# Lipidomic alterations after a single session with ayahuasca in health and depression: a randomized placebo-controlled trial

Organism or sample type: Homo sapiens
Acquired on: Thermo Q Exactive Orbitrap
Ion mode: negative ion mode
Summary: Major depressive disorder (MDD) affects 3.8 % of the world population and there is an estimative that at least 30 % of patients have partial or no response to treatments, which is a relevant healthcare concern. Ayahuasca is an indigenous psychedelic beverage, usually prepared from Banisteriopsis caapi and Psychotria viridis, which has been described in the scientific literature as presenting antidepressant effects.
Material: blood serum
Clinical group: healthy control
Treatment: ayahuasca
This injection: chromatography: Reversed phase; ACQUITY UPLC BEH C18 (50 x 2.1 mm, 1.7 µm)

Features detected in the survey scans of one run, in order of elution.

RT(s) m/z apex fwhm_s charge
625 416.9417 2.3e5 9 -
625 287.9117 2.3e5 8 -
625 415.8873 2.2e5 15 -
625 257.1033 2.0e5 29 -
626 255.9489 4.0e5 38 -
626 209.0044 3.1e5 42 -
626 300.0810 2.8e5 35 -
626 329.1607 2.5e5 38 -
626 597.2177 1.9e5 4 -
627 643.3555 4.0e5 38 -
627 291.0077 3.8e5 50 -
627 445.2578 3.3e5 29 -
627 338.9136 3.0e5 18 -
627 819.3124 3.0e5 11 -
627 173.0455 2.4e5 5 -
627 407.2827 2.2e5 8 -
627 375.2938 2.0e5 32 -
628 765.3410 3.6e5 29 -
628 468.8368 2.6e5 5 -
628 141.0615 2.2e5 58 -
628 825.3085 2.2e5 9 -
628 547.2616 1.8e5 14 -
628 141.0112 4.4e5 29 -
628 483.2636 4.4e5 36 -
628 688.3110 4.2e5 33 1
628 480.3258 3.6e5 31 -
628 457.9991 3.4e5 93 -
628 661.5265 2.8e5 9 -
628 364.8892 2.6e5 18 -
628 334.9385 2.6e5 16 -
628 360.0164 2.2e5 6 -
628 259.1555 1.8e5 6 -
628 465.5766 1.7e5 7 -
629 256.9460 4.1e5 32 -
629 196.9943 3.7e5 52 -
629 314.9158 3.6e5 36 -
629 290.8836 2.7e5 33 -
629 268.9015 2.7e5 26 -
629 512.8385 2.7e5 8 -
629 744.2963 2.6e5 9 -
629 562.2887 2.3e5 24 -
629 217.0881 2.2e5 37 -
629 241.1445 2.1e5 7 -
630 428.9154 4.2e5 33 -
630 478.9340 4.1e5 33 -
630 315.9275 4.0e5 44 -
630 496.8906 3.4e5 10 -
630 297.0082 3.2e5 9 -
630 563.2799 3.0e5 27 -
630 276.9590 3.0e5 4 -
630 216.9889 2.6e5 9 -
630 593.3177 3.9e5 10 -
630 494.8994 3.7e5 50 -
630 332.8841 2.9e5 16 -
630 437.2764 2.7e5 19 -
630 375.2027 2.7e5 9 -
630 711.3427 2.7e5 26 -
630 767.2863 2.6e5 29 -
630 500.9168 2.3e5 9 -
631 396.9830 4.0e5 24 -
631 639.2647 3.5e5 26 -
631 275.0264 2.4e5 33 -
631 629.3016 1.8e5 6 -
632 603.2516 4.3e5 32 -
632 336.9520 3.5e5 38 -
632 203.0297 2.7e5 14 -
633 294.8886 4.2e5 31 -
633 550.8400 3.4e5 33 -
633 299.1498 3.2e5 36 -
633 733.5664 2.9e5 6 -
633 378.9852 2.8e5 18 -
633 430.8359 2.7e5 8 -
633 314.8734 2.7e5 26 -
633 416.9418 2.5e5 31 -
633 675.3474 2.2e5 7 -
633 302.9991 3.6e5 61 -
633 556.8569 3.5e5 29 -
633 663.6293 3.2e5 8 -
633 350.8502 3.0e5 43 -
633 447.3334 2.6e5 20 -
633 534.8217 2.4e5 8 -
633 537.0151 2.3e5 4 -
633 271.2280 2.3e5 5 -
633 465.0412 2.0e5 6 -
634 121.9441 4.6e5 43 -
634 510.9185 4.5e5 23 -
634 621.4740 3.5e5 13 -
634 649.5050 3.4e5 5 -
634 619.3500 3.0e5 6 -
634 441.0176 2.2e5 4 -
635 496.3133 4.5e5 19 -
635 484.3129 3.3e5 25 -
635 707.6560 2.8e5 6 -
635 448.9970 4.0e5 53 -
635 567.3781 3.8e5 21 -
635 202.0296 3.2e5 8 -
635 621.2079 3.1e5 30 -
635 242.2208 3.1e5 30 -
635 511.3309 2.9e5 26 -
635 254.9065 2.7e5 9 -
635 209.9342 2.5e5 33 -
635 287.0447 2.3e5 5 -
635 271.1190 2.2e5 37 -
636 725.2847 4.7e5 18 -
636 750.3044 4.0e5 23 -
636 689.5578 3.8e5 22 -
636 592.9216 3.4e5 33 -
636 235.9538 3.3e5 19 -
636 496.8904 3.1e5 23 -
636 490.8187 2.7e5 12 -
636 469.3110 2.6e5 16 -
636 339.3266 2.4e5 8 -
636 657.3165 2.1e5 11 -
637 396.8765 3.2e5 37 -
637 224.0233 3.0e5 24 -
637 338.9136 3.0e5 12 -
637 561.3262 2.7e5 5 -
637 412.9505 4.0e5 51 -
637 442.9799 3.2e5 42 -
637 280.9790 2.7e5 6 -
637 401.2182 2.7e5 30 -
637 354.9257 2.5e5 18 -
637 435.8613 2.5e5 26 -
637 168.0197 2.0e5 6 -
638 545.4579 3.9e5 6 -
638 667.3166 3.6e5 21 -
638 372.8864 3.4e5 53 -
638 217.0876 2.6e5 12 -
638 317.1607 2.6e5 41 -
639 711.3041 3.7e5 26 1
639 769.3668 3.5e5 13 -
639 328.9590 3.4e5 40 -
639 376.8915 2.7e5 28 -
639 257.0521 2.0e5 6 -
639 172.1426 1.9e5 8 -
640 185.1183 2.4e5 18 -
640 228.0456 2.1e5 4 -
640 369.3017 2.0e5 7 -
640 856.5629 1.7e5 5 -
640 509.3590 4.1e5 18 -
640 297.0081 3.3e5 47 -
640 253.2174 2.6e5 5 -
640 418.9548 2.5e5 14 -
640 373.0108 2.5e5 6 -
641 241.1447 1.9e5 5 -
642 394.9794 3.8e5 58 -
642 693.3389 3.6e5 16 -
642 703.6606 2.7e5 8 -
642 483.0016 2.6e5 29 -
642 217.0170 2.5e5 9 -
642 198.9756 2.1e5 12 -
642 141.0625 2.1e5 11 -
642 355.0107 4.0e5 57 -
642 492.9623 2.9e5 32 -
642 216.9890 2.4e5 36 -
642 316.9245 2.2e5 11 -
643 572.8767 3.7e5 38 -
643 531.2844 3.4e5 52 -
644 507.4784 3.5e5 49 -
644 549.5256 3.4e5 14 -
644 670.5745 3.3e5 31 -
644 643.5552 3.1e5 36 -
644 478.9857 2.5e5 14 -
644 227.1654 2.4e5 10 -
644 140.9723 2.4e5 65 -
644 429.2129 2.2e5 13 -
644 877.3017 1.9e5 6 -
644 304.9643 1.7e5 6 -
645 551.3628 4.6e5 11 -
645 318.0367 3.9e5 62 -
645 284.0305 3.4e5 69 -
645 334.9929 3.4e5 26 -
645 328.8848 3.0e5 25 -
645 224.0234 2.5e5 18 -
645 534.8208 2.2e5 5 -
645 203.9827 2.5e5 17 -
646 705.6764 4.1e5 11 -
646 276.9431 4.1e5 47 -
646 653.4922 4.0e5 5 1
646 627.4756 3.4e5 3 -
646 353.9294 2.9e5 30 -
646 456.9346 2.9e5 4 -
646 183.1026 2.7e5 24 -
646 749.7022 2.6e5 10 -
646 371.1708 2.3e5 13 -
646 359.2079 2.2e5 8 -
646 410.8877 2.1e5 13 -
646 585.3307 2.1e5 5 -
646 347.1715 2.0e5 4 -
646 332.8840 1.9e5 5 -
646 491.2474 1.5e5 5 -
647 413.2212 2.8e5 8 -
647 402.9976 2.8e5 10 -
647 216.0044 2.6e5 22 -
647 449.0982 2.1e5 5 -
647 375.8944 3.7e5 44 -
647 252.9788 2.6e5 20 -
647 401.9997 2.1e5 12 -
648 217.0118 3.8e5 65 -
648 289.1295 2.7e5 11 -
648 211.1340 2.6e5 16 -
648 141.0533 2.1e5 5 -
648 377.9669 1.8e5 4 -
649 141.0113 4.7e5 14 -
649 839.3261 3.6e5 21 -
649 216.9180 2.5e5 73 -
649 217.0170 2.3e5 19 -
649 813.3361 2.2e5 6 -
649 141.0243 2.1e5 25 -
649 661.5257 2.0e5 4 -
649 325.2004 1.5e5 6 -
649 561.2881 3.5e5 9 -
649 287.0447 2.5e5 18 -
649 323.2204 2.4e5 6 -
649 194.9887 2.1e5 7 -
649 253.2175 2.0e5 4 -
649 441.0184 1.9e5 7 -
651 738.5080 4.4e5 7 -
651 897.3473 2.5e5 12 -
651 437.0264 2.5e5 8 -
651 172.1425 2.3e5 13 -
652 237.9928 4.7e5 37 -
652 365.0319 3.6e5 65 -
652 621.0015 3.2e5 111 -
652 655.5079 4.4e5 4 -
652 141.0124 3.6e5 5 -
652 440.9495 3.2e5 22 -
652 465.2801 2.9e5 6 -
652 686.5694 2.7e5 12 -
652 325.3114 2.5e5 8 -
652 677.6773 2.4e5 7 -
652 217.0888 2.3e5 34 -
652 647.6353 2.3e5 10 -
652 745.7082 2.2e5 4 -
652 298.2471 2.1e5 10 -
652 674.9250 2.1e5 6 -
653 418.9677 3.8e5 53 -
653 759.4036 3.2e5 16 1
653 203.9999 2.5e5 11 -
653 334.9387 2.5e5 11 -
653 549.3651 2.1e5 18 -
653 461.2397 2.1e5 7 -
653 423.2606 2.1e5 6 -
653 299.1864 1.9e5 11 -
653 104.3034 1.5e5 5 -
654 747.7235 3.3e5 11 -
654 255.1240 2.4e5 13 -
654 627.0188 2.4e5 13 -
654 478.9858 2.2e5 6 -
654 345.1921 1.8e5 8 -
654 285.2711 1.8e5 8 -
654 141.0112 4.3e5 54 -
654 492.9624 3.0e5 19 -
654 456.9354 2.2e5 9 -
654 303.1451 2.1e5 7 -
655 135.0452 1.9e5 6 -
655 144.1110 1.7e5 9 -
656 257.0520 2.7e5 31 -
656 203.0297 2.3e5 10 -
656 385.1874 1.8e5 4 -
657 529.4629 4.1e5 4 -
657 275.0266 2.4e5 4 -
657 585.3315 1.9e5 8 -
657 300.0810 3.3e5 64 -
657 483.0014 2.9e5 6 -
657 686.5686 2.8e5 14 -
657 343.1762 2.7e5 19 -
657 791.7498 2.7e5 6 -
657 378.9851 2.5e5 4 -
657 904.5853 2.0e5 5 -
657 168.0199 2.0e5 8 -
657 341.2334 1.9e5 5 -
658 475.2550 2.8e5 14 -
658 930.6069 2.6e5 4 -
658 543.2301 2.5e5 11 -
658 473.2391 2.1e5 6 -
658 389.2903 2.1e5 22 -
658 141.0532 1.9e5 5 -
659 925.8105 3.4e5 7 -
659 417.2498 2.3e5 4 -
659 689.6825 2.2e5 6 -
659 351.2210 4.4e5 33 -
659 153.0920 1.7e5 5 -
660 202.9970 2.8e5 32 -
660 433.2084 2.7e5 16 -
660 301.2024 2.5e5 6 -
660 487.2905 2.4e5 10 -
661 949.8555 4.5e5 6 1
661 203.9827 2.6e5 11 -
661 405.2133 2.0e5 5 -
662 610.3882 4.7e5 21 -
662 680.6200 4.0e5 6 -
662 407.2828 2.6e5 8 -
662 309.2049 2.3e5 7 -
662 198.9755 2.3e5 14 -
662 135.0451 1.8e5 4 -
662 549.5253 2.9e5 15 -
662 789.7703 2.5e5 7 -
663 213.0155 2.3e5 13 -
663 183.0330 2.3e5 13 -
664 714.5083 3.9e5 12 -
664 694.6355 3.8e5 5 -
664 323.2205 3.1e5 7 -
664 415.1973 3.0e5 17 -
664 464.0159 2.9e5 69 -
664 241.1808 2.4e5 16 -
664 199.0528 2.1e5 6 -
664 313.1296 1.9e5 12 -
664 327.1903 1.9e5 4 -
664 216.0043 1.8e5 8 -
665 931.5140 2.5e5 7 -
665 299.1866 2.4e5 4 -
665 345.1921 2.3e5 4 -
665 266.1515 2.2e5 14 -
665 101.0608 2.1e5 9 -
665 772.5287 2.0e5 4 -
665 457.2452 2.1e5 7 -
666 711.6268 4.6e5 4 -
666 603.2514 2.7e5 23 -
666 213.1135 2.3e5 7 -
666 155.1077 2.1e5 6 -
666 150.0018 2.1e5 5 -
667 1004.5549 3.4e5 16 1
667 264.1608 2.3e5 12 -
667 361.2238 2.3e5 3 -
667 303.1451 2.2e5 6 -
667 523.2561 1.9e5 6 -
667 651.2464 1.8e5 6 -
667 684.6061 4.0e5 4 -
667 416.9758 3.6e5 51 -
667 301.0106 3.5e5 24 -
667 875.5705 3.3e5 16 -
667 1003.6071 3.2e5 13 -
667 877.5307 3.1e5 18 -
667 350.9479 2.9e5 85 -
667 273.0983 2.2e5 5 -
667 447.2240 2.2e5 16 -
667 391.1980 1.9e5 6 -
668 270.2521 2.4e5 7 -
668 889.5125 2.4e5 9 -
668 287.0445 1.9e5 6 -
669 731.7287 2.2e5 8 -
669 503.2866 1.8e5 6 -
669 173.0818 1.7e5 6 -
669 839.5749 4.6e5 17 -
669 701.5944 3.9e5 17 -
669 702.5964 2.9e5 15 -
669 194.9886 2.2e5 12 -
669 198.9755 1.9e5 4 -
669 440.9495 1.7e5 4 -
671 1043.5268 2.6e5 7 -
671 141.0618 1.9e5 11 -
672 438.9673 3.9e5 76 -
672 1007.5838 3.1e5 14 -
672 319.1763 2.3e5 14 -
672 1063.5745 2.3e5 11 -
672 465.9869 2.1e5 9 -
672 301.0775 2.1e5 9 -
672 457.2811 2.0e5 6 -
672 453.3952 2.0e5 6 -
672 403.2703 2.0e5 9 -
672 217.0137 4.6e5 16 -
672 925.5774 4.4e5 9 1
672 1004.6093 3.1e5 11 -
672 127.0764 2.2e5 11 -
672 206.9946 2.2e5 9 -
673 1075.5910 2.8e5 8 -
673 876.5739 2.6e5 9 -
674 389.2184 3.3e5 14 -
674 963.5518 3.3e5 13 -
674 898.6112 3.0e5 11 -
674 287.1865 2.3e5 11 -
674 209.0672 2.2e5 6 -
674 485.3086 2.2e5 5 -
674 102.8501 1.7e5 11 -
675 801.8077 4.7e5 10 -
675 1111.5685 3.1e5 7 -
675 531.3180 2.2e5 6 -
675 523.2564 2.1e5 19 -
675 257.2122 1.8e5 14 -
675 241.1810 1.7e5 6 -
675 775.5392 3.4e5 10 -
675 383.1436 2.7e5 42 -
675 459.3272 2.2e5 10 -
675 313.1745 1.7e5 4 -
676 881.6218 3.6e5 18 1
676 871.5929 3.2e5 10 1
676 202.0295 2.9e5 9 -
676 977.9225 2.5e5 15 -
676 964.5521 2.4e5 8 -
676 101.0608 2.4e5 45 -
676 202.9968 2.2e5 13 -
676 343.2124 1.9e5 19 -
676 102.8509 1.8e5 7 -
677 806.6185 4.2e5 23 -
677 221.0666 2.7e5 8 -
677 224.0234 2.5e5 18 -
677 507.4783 2.4e5 9 -
677 971.8329 2.3e5 10 -
677 135.0451 1.5e5 6 -
